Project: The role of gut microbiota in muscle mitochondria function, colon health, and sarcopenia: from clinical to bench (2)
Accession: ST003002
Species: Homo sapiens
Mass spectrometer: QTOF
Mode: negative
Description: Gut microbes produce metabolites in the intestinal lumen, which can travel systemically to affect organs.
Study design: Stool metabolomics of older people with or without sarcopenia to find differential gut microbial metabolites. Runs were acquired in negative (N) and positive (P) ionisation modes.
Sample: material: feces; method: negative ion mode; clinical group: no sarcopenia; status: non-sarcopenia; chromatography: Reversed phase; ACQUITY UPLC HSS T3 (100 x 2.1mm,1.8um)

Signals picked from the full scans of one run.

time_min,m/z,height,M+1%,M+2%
6.81,192.958,9.8e2,-,-
6.81,158.847,3.2e2,-,-
6.81,981.015,2.6e2,-,-
6.82,195.933,9.0e2,-,-
6.82,198.907,6.3e2,-,-
6.82,260.946,3.3e2,-,-
6.82,166.866,3.0e2,-,-
6.83,322.169,6.6e2,-,-
6.83,199.902,4.9e2,-,-
6.83,553.333,3.8e2,-,-
6.83,823.409,3.7e2,-,-
6.84,417.321,9.9e2,-,-
6.84,224.826,4.0e2,-,-
6.84,255.159,3.2e2,-,-
6.84,364.937,2.8e2,-,-
6.85,499.232,6.2e2,-,-
6.85,475.187,6.1e2,-,-
6.85,292.158,5.8e2,-,-
6.85,502.207,1.3e3,-,-
6.85,183.139,1.2e3,-,-
6.85,329.232,6.1e2,-,-
6.85,114.934,4.2e2,-,-
6.86,387.969,4.8e2,-,-
6.86,565.269,3.3e2,-,-
6.86,110.984,3.3e2,-,-
6.86,222.831,3.3e2,-,-
6.87,571.216,5.8e2,-,-
6.87,609.435,4.0e2,-,-
6.87,135.895,3.2e2,-,-
6.87,243.791,2.6e2,-,-
6.88,532.143,1.1e3,37,64
6.88,527.228,1.1e3,-,-
6.88,508.227,4.7e2,-,-
6.88,555.239,3.8e2,-,-
6.89,572.115,9.6e2,-,-
6.89,521.271,8.0e2,-,-
6.89,835.531,6.7e2,51,-
6.89,493.293,3.2e2,-,-
6.89,591.186,2.9e2,-,-
6.90,589.189,5.5e2,-,-
